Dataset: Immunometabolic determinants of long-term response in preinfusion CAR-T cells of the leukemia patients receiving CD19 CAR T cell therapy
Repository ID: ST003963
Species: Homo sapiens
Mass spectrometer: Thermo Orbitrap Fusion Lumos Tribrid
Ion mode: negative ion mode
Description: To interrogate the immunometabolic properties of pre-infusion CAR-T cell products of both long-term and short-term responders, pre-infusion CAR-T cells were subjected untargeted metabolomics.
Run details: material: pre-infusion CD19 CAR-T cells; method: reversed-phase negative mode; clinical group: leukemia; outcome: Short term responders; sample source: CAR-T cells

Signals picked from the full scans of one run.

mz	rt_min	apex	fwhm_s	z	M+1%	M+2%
362.9915	11.83	1.8e5	13	-	-	-
419.0338	11.83	1.8e5	12	-	-	-
356.9816	11.83	1.8e5	12	-	-	-
538.9984	11.83	1.8e5	12	-	-	-
547.0230	11.83	1.8e5	12	-	-	-
519.0105	11.83	1.7e5	11	-	-	-
499.0224	11.83	1.7e5	12	-	-	-
206.9886	11.83	1.7e5	6	-	-	-
549.0206	11.83	1.7e5	13	-	-	-
566.9913	11.83	1.7e5	9	-	-	-
441.0194	11.83	1.7e5	10	-	-	-
419.0157	11.83	1.7e5	12	-	-	-
545.0073	11.83	1.7e5	15	-	-	-
535.0234	11.83	1.7e5	14	-	-	-
271.0015	11.83	1.7e5	12	-	-	-
496.9888	11.83	1.6e5	12	-	-	-
365.0242	11.83	1.6e5	15	-	-	-
486.9851	11.83	1.6e5	9	-	-	-
509.0260	11.83	1.6e5	12	-	-	-
583.0040	11.83	1.6e5	16	-	-	-
556.9882	11.83	1.6e5	11	-	-	-
393.0190	11.83	1.6e5	12	-	-	-
597.0002	11.83	1.6e5	8	-	-	-
617.0272	11.83	1.6e5	4	-	-	-
379.0211	11.83	1.5e5	10	-	-	-
501.0202	11.83	1.5e5	10	-	-	-
605.0075	11.83	1.5e5	8	-	-	-
559.0045	11.83	1.5e5	12	-	-	-
445.0322	11.83	1.5e5	15	-	-	-
262.9785	11.83	1.5e5	10	-	-	-
523.0235	11.83	1.5e5	12	-	-	-
452.9827	11.83	1.5e5	15	-	-	-
551.0167	11.83	1.5e5	9	-	-	-
188.9980	11.83	1.5e5	17	-	-	-
370.9798	11.83	1.4e5	13	-	-	-
641.0088	11.83	1.4e5	7	-	-	-
576.9944	11.83	1.4e5	11	-	-	-
631.0042	11.83	1.4e5	11	-	-	-
451.0221	11.83	1.4e5	11	-	-	-
673.0161	11.83	1.4e5	6	-	-	-
609.0015	11.83	1.4e5	6	-	-	-
568.9884	11.83	1.4e5	6	-	-	-
520.9880	11.83	1.4e5	10	-	-	-
380.9824	11.83	1.4e5	7	-	-	-
345.0171	11.83	1.4e5	13	-	-	-
479.0350	11.83	1.4e5	15	-	-	-
132.9909	11.83	1.4e5	15	-	-	-
430.9802	11.83	1.4e5	11	-	-	-
677.0289	11.83	1.3e5	8	-	-	-
440.9821	11.83	1.3e5	12	-	-	-
574.9976	11.83	1.3e5	13	-	-	-
359.0155	11.83	1.3e5	17	-	-	-
127.0015	11.83	1.2e5	28	-	-	-
500.9827	11.83	1.2e5	3	-	-	-
198.9842	11.83	1.2e5	9	-	-	-
551.0359	11.83	1.1e5	13	-	-	-
255.0268	11.83	1.1e5	6	-	-	-
534.9849	11.83	1.1e5	15	-	-	-
377.0239	11.83	1.1e5	7	-	-	-
389.0245	11.83	1.0e5	6	-	-	-
466.9979	11.83	3.8e5	12	-	-	-
427.0041	11.83	3.4e5	12	-	-	-
499.0045	11.83	3.3e5	12	-	-	-
458.9914	11.83	3.3e5	12	-	-	-
487.0218	11.83	3.3e5	11	-	-	-
513.0007	11.83	2.9e5	6	-	-	-
142.9929	11.83	2.9e5	14	-	-	-
490.9977	11.83	2.8e5	11	-	-	-
230.9871	11.83	2.8e5	12	-	-	-
339.2008	11.83	2.8e5	7	-	-	-
555.0099	11.83	2.7e5	12	-	-	-
521.0077	11.83	2.6e5	12	-	-	-
201.0718	11.83	2.5e5	12	-	-	-
503.0167	11.83	2.4e5	12	-	-	-
371.0155	11.83	2.3e5	13	-	-	-
550.9980	11.83	2.3e5	12	-	-	-
506.9917	11.83	2.3e5	11	-	-	-
473.2834	11.83	2.2e5	8	-	-	-
224.9962	11.83	2.2e5	12	-	-	-
565.0132	11.83	2.2e5	11	-	-	-
480.9943	11.83	2.2e5	11	-	-	-
527.0168	11.83	2.2e5	12	-	-	-
296.9809	11.83	2.1e5	12	-	-	-
591.0122	11.83	2.0e5	7	-	-	-
569.0255	11.83	2.0e5	11	-	-	-
394.9793	11.83	2.0e5	9	-	-	-
325.1848	11.83	2.0e5	13	-	-	-
216.8540	11.83	2.0e5	4	-	-	-
557.0076	11.83	1.9e5	12	-	-	-
553.0143	11.83	1.9e5	13	-	-	-
613.0145	11.83	1.9e5	12	-	-	-
537.0008	11.83	1.8e5	8	-	-	-
474.9854	11.83	1.8e5	9	-	-	-
645.0215	11.83	1.8e5	12	-	-	-
340.9867	11.83	1.7e5	13	-	-	-
542.9917	11.83	1.7e5	13	-	-	-
286.9768	11.83	1.7e5	10	-	-	-
587.0167	11.83	1.7e5	13	-	-	-
559.0241	11.83	1.7e5	7	-	-	-
575.0172	11.83	1.7e5	11	-	-	-
573.0209	11.83	1.7e5	12	-	-	-
529.0320	11.83	1.6e5	12	-	-	-
335.0148	11.83	1.6e5	13	-	-	-
464.9824	11.83	1.6e5	13	-	-	-
178.2924	11.83	1.6e5	13	-	-	-
589.0143	11.83	1.5e5	10	-	-	-
439.0216	11.83	1.5e5	12	-	-	-
406.9796	11.83	1.4e5	9	-	-	-
194.9071	11.83	1.4e5	4	-	-	-
325.0106	11.83	1.4e5	15	-	-	-
252.9912	11.83	1.4e5	16	-	-	-
579.0109	11.83	1.4e5	4	-	-	-
467.0347	11.83	1.3e5	5	-	-	-
600.9948	11.83	1.3e5	10	-	-	-
562.9969	11.83	1.2e5	16	-	-	-
478.9796	11.83	1.2e5	11	-	-	-
502.9792	11.83	1.1e5	7	-	-	-
543.0304	11.83	1.1e5	13	-	-	-
508.9882	11.84	2.0e5	8	-	-	-
301.0113	11.84	1.9e5	16	-	-	-
231.0056	11.84	1.7e5	14	-	-	-
229.0096	11.84	1.4e5	15	-	-	-
283.1378	11.84	1.3e5	5	-	-	-
510.9852	11.84	1.2e5	12	-	-	-
531.0295	11.84	1.1e5	11	-	-	-
481.0308	11.84	1.0e5	10	-	-	-
220.9848	11.85	2.8e5	13	-	-	-
494.9923	11.85	2.3e5	13	-	-	-
479.0166	11.85	2.2e5	12	-	-	-
269.0043	11.85	2.1e5	14	-	-	-
571.0048	11.85	2.0e5	11	-	-	-
561.0012	11.85	1.9e5	13	-	-	-
280.9856	11.85	1.8e5	13	-	-	-
306.9844	11.85	1.7e5	14	-	-	-
212.9975	11.85	1.7e5	12	-	-	-
427.0222	11.85	1.6e5	14	-	-	-
557.0271	11.85	1.5e5	9	-	-	-
219.0056	11.85	1.5e5	11	-	-	-
473.0258	11.85	1.5e5	11	-	-	-
498.9852	11.85	1.4e5	11	-	-	-
199.0227	11.85	1.4e5	6	-	-	-
397.0307	11.85	1.4e5	13	-	-	-
435.0279	11.85	1.4e5	15	-	-	-
567.0302	11.85	1.4e5	9	-	-	-
532.9879	11.85	1.3e5	8	-	-	-
527.0359	11.85	1.3e5	15	-	-	-
459.0285	11.85	1.2e5	15	-	-	-
555.0304	11.85	9.0e4	4	-	-	-
455.0156	11.86	3.7e5	12	-	-	-
168.9899	11.86	3.1e5	7	-	-	-
212.9110	11.86	3.1e5	8	-	-	-
241.0109	11.86	2.8e5	14	-	-	-
242.9870	11.86	2.6e5	12	-	-	-
513.0199	11.86	2.4e5	15	-	-	-
240.9911	11.86	2.4e5	15	-	-	-
146.9878	11.86	2.4e5	15	-	-	-
597.0208	11.86	2.2e5	9	-	-	-
470.9914	11.86	1.9e5	12	-	-	-
258.9819	11.86	1.7e5	13	-	-	-
337.0113	11.86	1.7e5	15	-	-	-
615.0107	11.86	1.7e5	14	-	-	-
539.0173	11.86	1.5e5	13	-	-	-
552.9944	11.86	1.2e5	11	-	-	-
541.0335	11.86	9.9e4	6	-	-	-
524.9821	11.86	9.3e4	7	-	-	-
118.9928	11.87	2.2e5	11	-	-	-
290.9887	11.87	1.7e5	13	-	-	-
248.9968	11.87	1.6e5	4	-	-	-
585.0202	11.87	1.4e5	7	-	-	-
567.0101	11.87	1.3e5	5	-	-	-
367.0209	11.87	1.3e5	15	-	-	-
601.0327	11.87	1.3e5	8	-	-	-
507.0290	11.87	1.1e5	8	-	-	-
349.2427	11.87	1.1e5	3	-	-	-
605.0285	11.87	1.1e5	4	-	-	-
541.0144	11.88	1.7e5	12	-	-	-
270.9816	11.88	1.2e5	9	-	-	-
255.0062	11.88	1.2e5	5	-	-	-
210.9993	11.88	1.1e5	5	-	-	-
135.8950	11.88	1.1e5	4	-	-	-
279.0068	11.90	1.3e5	7	-	-	-
532.9261	11.91	2.9e5	4	-	-	-
286.9959	11.91	1.9e5	3	-	-	-
121.9442	11.91	1.4e5	6	-	-	-
521.0260	11.91	1.0e5	5	-	-	-
299.0136	11.91	9.6e4	3	-	-	-
399.0264	11.91	8.5e4	4	-	-	-
377.0239	11.91	7.2e4	6	-	-	-
202.0498	11.92	4.0e5	6	-	-	-
119.9471	11.92	3.7e5	5	-	-	-
382.1312	11.92	3.4e5	4	-	-	-
447.1351	11.92	1.8e5	2	-	-	-
350.9286	11.92	1.6e5	3	-	-	-
418.9165	11.92	1.4e5	3	-	-	-
166.9936	11.92	1.0e5	4	-	-	-
128.9970	11.92	9.8e4	5	-	-	-
212.9977	11.92	9.3e4	5	-	-	-
365.1408	11.93	3.3e5	3	-	-	-
300.9797	11.93	2.9e5	7	-	-	-
885.5513	11.93	2.5e5	5	1	48	-
248.0802	11.93	2.0e5	4	-	-	-
323.9097	11.93	1.5e5	3	-	-	-
333.9385	11.94	3.3e5	5	-	-	-
401.9258	11.94	2.8e5	4	-	-	-
265.9509	11.94	2.6e5	6	-	-	-
469.9134	11.94	2.2e5	5	-	-	-
826.5615	11.94	1.4e5	6	1	50	-
102.9569	11.94	1.3e5	5	-	-	-
883.5361	11.94	1.3e5	5	-	-	-
238.9318	11.95	2.1e5	4	-	-	-
306.9195	11.95	2.1e5	5	-	-	-
537.9012	11.95	1.9e5	3	-	-	-
510.8819	11.95	1.8e5	3	-	-	-
374.9070	11.95	1.6e5	3	-	-	-
578.8694	11.95	1.5e5	3	-	-	-
442.8944	11.95	1.5e5	3	-	-	-
656.8858	11.95	1.3e5	3	-	-	-
850.5617	11.95	1.2e5	4	-	-	-
106.0411	11.95	1.2e5	5	-	-	-
240.9295	11.95	7.8e4	3	-	-	-
802.5617	11.95	7.0e4	3	-	-	-
332.9224	11.95	6.0e4	3	-	-	-
588.8983	11.96	3.2e5	3	-	-	-
536.8851	11.96	9.6e4	5	-	-	-
468.8969	11.96	9.5e4	3	-	-	-
184.9165	11.97	7.5e4	5	-	-	-
117.9192	11.97	7.3e4	7	-	-	-
342.8731	11.97	6.6e4	2	-	-	-
205.0089	11.97	6.2e4	5	-	-	-
308.9164	11.97	6.1e4	3	-	-	-
285.0171	11.97	5.3e4	6	-	-	-
396.8915	11.98	2.8e5	5	-	-	-
393.8940	11.98	1.1e5	5	-	-	-
367.9068	11.98	9.5e4	5	-	-	-
532.8666	11.98	8.8e4	3	-	-	-
299.9194	11.99	8.8e4	7	-	-	-
325.9070	11.99	6.3e4	6	-	-	-
325.1844	12.00	1.7e5	3	-	-	-
216.8537	12.00	1.7e5	2	-	-	-
427.2341	12.00	7.3e4	4	-	-	-
629.0253	12.00	7.0e4	7	-	-	-
617.0260	12.00	5.5e4	3	-	-	-
328.9041	12.01	2.6e5	5	-	-	-
464.8788	12.01	1.3e5	3	-	-	-
398.8870	12.01	1.1e5	4	-	-	-
330.8995	12.01	1.1e5	5	-	-	-
647.0167	12.01	6.9e4	3	-	-	-
615.0088	12.01	6.8e4	4	-	-	-
587.0148	12.01	6.3e4	4	-	-	-
611.0341	12.01	5.8e4	3	-	-	-
619.0207	12.01	5.4e4	4	-	-	-
711.0282	12.01	5.1e4	3	-	-	-
260.9164	12.02	2.3e5	5	-	-	-
118.9270	12.02	1.4e5	11	-	-	-
257.9192	12.02	8.7e4	7	-	-	-
583.0400	12.02	6.6e4	3	-	-	-
160.9359	12.02	6.1e4	5	-	-	-
593.0069	12.02	6.0e4	2	-	-	-
603.0100	12.02	5.9e4	3	-	-	-
226.9661	12.03	2.0e5	3	-	-	-
476.8347	12.03	8.7e4	2	-	-	-
262.9119	12.03	6.8e4	5	-	-	-
229.9162	12.03	5.3e4	9	-	-	-
130.9838	12.04	3.3e5	3	-	-	-
163.8977	12.04	1.9e5	9	-	-	-
202.0487	12.04	1.8e5	5	-	-	-
119.9077	12.04	1.6e5	10	-	-	-
272.9593	12.04	1.3e5	3	-	-	-
147.9471	12.04	1.1e5	5	-	-	-
148.9392	12.04	8.7e4	5	-	-	-
408.8472	12.04	7.9e4	3	-	-	-
330.8306	12.04	7.0e4	3	-	-	-
165.8946	12.04	6.4e4	8	-	-	-
410.8428	12.04	5.7e4	3	-	-	-
332.8271	12.04	5.6e4	4	-	-	-
324.8826	12.05	4.0e5	3	-	-	-
242.9436	12.05	3.8e5	4	-	-	-
390.8743	12.05	3.1e5	4	-	-	-
102.9336	12.05	2.7e5	4	-	-	-
337.8626	12.05	2.5e5	4	-	-	-
308.9058	12.05	2.2e5	3	-	-	-
470.8177	12.05	2.0e5	3	-	-	-
178.9493	12.05	1.8e5	4	-	-	-
372.9020	12.05	1.8e5	3	-	-	-
472.8133	12.05	1.5e5	3	-	-	-
454.8407	12.05	1.5e5	3	-	-	-
436.8675	12.05	1.5e5	2	-	-	-
177.9034	12.05	1.5e5	5	-	-	-
458.8623	12.05	1.5e5	3	-	-	-
303.9123	12.05	1.3e5	3	-	-	-
538.8051	12.05	1.3e5	4	-	-	-
392.8701	12.05	1.3e5	4	-	-	-
520.8325	12.05	1.3e5	2	-	-	-
540.8011	12.05	1.2e5	3	-	-	-
104.9291	12.05	1.2e5	5	-	-	-
101.9415	12.05	1.2e5	5	-	-	-
130.9367	12.05	1.1e5	4	-	-	-
246.8866	12.05	1.1e5	4	-	-	-
339.8579	12.05	1.0e5	4	-	-	-
440.8894	12.05	9.5e4	2	-	-	-
310.9315	12.05	9.4e4	4	-	-	-
456.2375	12.05	9.1e4	4	-	-	-
418.8949	12.05	8.9e4	2	-	-	-
504.8555	12.05	8.8e4	2	-	-	-
456.8364	12.05	8.4e4	2	-	-	-
488.7902	12.05	8.1e4	4	-	-	-
323.8843	12.05	7.7e4	2	-	-	-
490.7862	12.05	7.7e4	3	-	-	-
193.9268	12.05	7.4e4	5	-	-	-
438.8638	12.05	7.2e4	2	-	-	-
136.8948	12.05	7.1e4	7	-	-	-
101.9520	12.05	7.0e4	5	-	-	-
588.8201	12.05	6.8e4	3	-	-	-
326.8800	12.05	6.7e4	2	-	-	-
341.8577	12.05	6.6e4	4	-	-	-
150.9166	12.05	6.6e4	4	-	-	-
276.8812	12.05	6.4e4	2	-	-	-
356.9243	12.05	6.4e4	2	-	-	-
522.8281	12.05	6.2e4	4	-	-	-
387.8773	12.05	5.8e4	3	-	-	-
132.9352	12.05	5.6e4	4	-	-	-
186.9323	12.05	5.2e4	4	-	-	-
171.9319	12.05	5.1e4	4	-	-	-
145.9419	12.06	3.7e5	6	-	-	-
319.8898	12.06	3.0e5	4	-	-	-
452.8453	12.06	2.2e5	3	-	-	-
434.8721	12.06	1.6e5	2	-	-	-
202.0425	12.06	1.4e5	6	-	-	-
118.9664	12.06	1.3e5	4	-	-	-
338.8596	12.06	1.2e5	5	-	-	-
164.9276	12.06	1.1e5	5	-	-	-
320.8867	12.06	9.9e4	4	-	-	-
467.8208	12.06	8.0e4	3	-	-	-
191.9468	12.06	7.7e4	5	-	-	-
480.3101	12.06	6.7e4	6	-	-	-
502.8598	12.06	6.6e4	2	-	-	-
361.8901	12.06	6.4e4	5	-	-	-
196.9231	12.06	5.9e4	4	-	-	-
278.8972	12.06	5.7e4	2	-	-	-
149.9370	12.06	5.7e4	4	-	-	-
121.9048	12.06	5.5e4	9	-	-	-
223.9091	12.06	5.3e4	5	-	-	-
312.8586	12.06	5.1e4	2	-	-	-
804.5767	12.07	3.1e5	5	1	48	14
568.3625	12.07	2.5e5	7	1	33	-
187.9421	12.07	1.7e5	18	-	-	-
850.5612	12.07	1.6e5	5	1	51	29
830.5920	12.07	1.6e5	5	1	44	-
362.8758	12.07	1.6e5	10	-	-	-
818.5560	12.07	1.1e5	5	1	42	-
179.9028	12.07	8.0e4	7	-	-	-
854.5920	12.07	7.9e4	6	-	-	-
745.5523	12.07	7.3e4	5	-	-	-
791.5699	12.07	5.3e4	3	1	53	-
826.5613	12.08	2.5e5	5	1	55	-
687.5451	12.08	1.8e5	5	1	38	-
802.5612	12.08	1.3e5	4	1	35	-
885.5503	12.08	9.2e4	5	1	59	-
239.9031	12.08	8.5e4	20	-	-	-
846.5863	12.08	7.7e4	4	1	70	-
201.9993	12.08	6.4e4	3	-	-	-
776.5458	12.08	5.8e4	5	-	-	-
883.5356	12.08	5.5e4	4	1	69	-
154.9744	12.09	1.4e5	10	-	-	-
230.9561	12.09	1.2e5	7	-	-	-
256.9553	12.09	1.1e5	11	-	-	-
508.3409	12.09	7.0e4	6	-	-	-
599.3210	12.09	5.3e4	6	-	-	-
783.5666	12.09	5.1e4	5	-	-	-
180.9737	12.10	3.6e5	14	-	-	-
202.4723	12.10	1.7e5	6	-	-	-
229.8745	12.10	6.4e4	20	-	-	-
204.9558	12.10	5.6e4	7	-	-	-
206.9720	12.11	2.6e5	16	-	-	-
112.9994	12.11	1.9e5	17	-	-	-
132.8680	12.11	1.1e5	6	-	-	-
134.8654	12.14	7.4e4	13	-	-	-
128.0355	12.16	1.3e5	38	-	-	-
118.9243	12.17	8.9e4	12	-	-	-
117.9288	12.22	1.7e5	4	-	-	-
111.0201	12.22	8.3e4	18	-	-	-
129.9365	12.28	9.3e4	6	-	-	-
202.0548	12.29	1.0e5	5	-	-	-
202.0490	12.29	6.2e4	10	-	-	-
201.6826	12.34	5.2e4	5	-	-	-
125.8733	12.36	2.7e5	4	-	-	-
219.8456	12.36	1.6e5	18	-	-	-
202.0579	12.36	8.2e4	4	-	-	-
265.8511	12.36	7.3e4	20	-	-	-
221.8425	12.37	1.2e5	14	-	-	-
202.4757	12.37	5.3e4	19	-	-	-
215.8685	12.38	4.2e5	29	-	-	-
255.8225	12.38	2.8e5	6	-	-	-
257.8195	12.38	2.8e5	6	-	-	-
259.8164	12.38	9.4e4	6	-	-	-
209.8337	12.39	3.8e5	6	-	-	-
201.8074	12.39	1.1e5	4	-	-	-
189.8700	12.39	6.2e4	10	-	-	-
203.8433	12.39	5.7e4	6	-	-	-
179.8411	12.40	2.5e5	5	-	-	-
